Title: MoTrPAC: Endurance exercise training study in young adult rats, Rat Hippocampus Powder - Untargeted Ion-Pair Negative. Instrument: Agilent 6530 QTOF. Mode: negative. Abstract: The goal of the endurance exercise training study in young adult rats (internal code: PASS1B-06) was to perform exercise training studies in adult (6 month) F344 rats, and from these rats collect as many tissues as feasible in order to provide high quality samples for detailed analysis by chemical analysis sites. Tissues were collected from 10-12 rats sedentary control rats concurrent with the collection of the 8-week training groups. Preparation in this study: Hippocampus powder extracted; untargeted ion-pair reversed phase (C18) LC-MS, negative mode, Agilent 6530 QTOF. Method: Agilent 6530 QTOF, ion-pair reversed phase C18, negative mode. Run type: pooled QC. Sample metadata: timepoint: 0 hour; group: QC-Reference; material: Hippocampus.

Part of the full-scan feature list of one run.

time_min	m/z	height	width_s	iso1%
3.69	955.973	1.0e3	16	-
3.69	934.020	6.6e2	6	-
3.69	740.000	6.2e2	6	-
3.71	910.036	7.0e2	9	89
3.71	1033.985	6.8e2	10	-
3.71	916.050	6.4e2	5	-
3.71	359.044	6.1e2	5	-
3.72	183.971	1.0e3	7	-
3.72	436.109	9.5e2	9	-
3.72	1040.045	8.2e2	10	-
3.72	707.065	6.3e2	8	-
3.74	194.905	7.5e2	12	-
3.74	965.996	6.3e2	9	-
3.79	134.895	1.4e3	13	-
3.81	136.891	7.3e2	7	-
3.82	99.926	1.2e3	13	-
3.82	234.975	9.2e2	12	-
3.84	656.940	7.1e2	19	-
3.89	658.937	7.5e2	11	-
3.94	102.976	1.2e3	23	-
3.94	130.945	1.2e3	13	-
3.96	159.941	1.1e3	22	-
3.97	1038.933	1.1e3	32	-
3.97	578.935	6.1e2	6	-
3.99	463.011	6.3e2	13	-
4.01	638.974	1.2e3	17	-
4.01	692.922	8.8e2	16	-
4.01	687.909	8.8e2	16	-
4.04	1122.960	8.7e2	25	-
4.04	538.998	7.2e2	13	-
4.04	640.969	6.9e2	6	-
4.04	805.882	6.8e2	13	-
4.04	598.957	6.6e2	15	-
4.06	556.970	1.1e3	18	-
4.06	234.976	6.1e2	12	-
4.07	217.003	1.0e3	28	-
4.07	558.961	6.3e2	17	-
4.09	429.949	7.9e2	10	-
4.09	299.005	7.7e2	5	-
4.09	580.987	6.6e2	12	-
4.11	480.983	8.6e2	21	-
4.12	474.967	8.5e2	27	-
4.12	616.927	7.8e2	14	-
4.12	632.957	6.9e2	7	-
4.12	498.982	6.6e2	21	-
4.12	656.953	6.5e2	20	-
4.16	631.956	7.7e2	8	-
4.16	732.934	7.6e2	4	-
4.16	374.994	6.4e2	8	-
4.16	911.873	6.2e2	7	-
4.16	736.923	6.1e2	16	-
4.17	516.954	8.7e2	13	-
4.17	774.913	6.5e2	6	-
4.26	199.852	9.6e2	17	-
4.29	266.947	1.9e3	6	-
4.29	167.022	1.6e3	6	-
4.31	166.012	6.4e2	12	-
4.32	165.005	2.2e3	15	-
4.36	197.032	1.9e3	8	-
4.37	605.907	7.2e2	39	-
4.44	134.894	7.5e2	11	-
4.46	429.949	8.2e2	13	-
4.47	201.956	9.5e2	11	-
4.47	574.946	7.5e2	27	-
4.51	638.974	9.1e2	15	-
4.51	687.914	7.6e2	27	-
4.51	576.939	6.9e2	6	-
4.52	769.908	8.3e2	6	-
4.54	556.969	8.1e2	18	-
4.54	573.965	7.8e2	11	-
4.54	632.957	7.3e2	5	-
4.56	593.954	1.1e3	8	-
4.56	734.921	9.8e2	7	-
4.59	955.963	7.2e2	12	-
4.61	141.017	1.1e3	13	-
4.61	199.851	9.5e2	15	-
4.61	680.003	7.8e2	9	-
4.61	552.975	6.9e2	13	-
4.61	630.959	6.2e2	12	-
4.62	183.016	1.8e3	11	-
4.62	1038.933	1.2e3	35	-
4.62	404.064	9.0e2	8	-
4.62	422.036	7.4e2	4	-
4.64	351.134	1.1e3	6	-
4.64	501.033	7.9e2	10	-
4.64	538.997	7.3e2	17	-
4.64	538.003	6.9e2	6	-
4.66	509.121	9.3e2	11	-
4.66	486.067	8.5e2	9	-
4.66	1080.943	7.1e2	55	-
4.66	732.931	6.7e2	18	-
4.66	586.041	6.3e2	17	-
4.67	622.009	9.0e2	9	-
4.67	792.960	6.8e2	12	-
4.67	527.094	6.7e2	4	-
4.69	634.976	7.9e2	7	-
4.71	167.021	9.3e2	8	-
4.71	1122.968	7.7e2	10	-
4.74	614.920	7.1e2	6	-
4.77	656.939	6.1e2	8	-
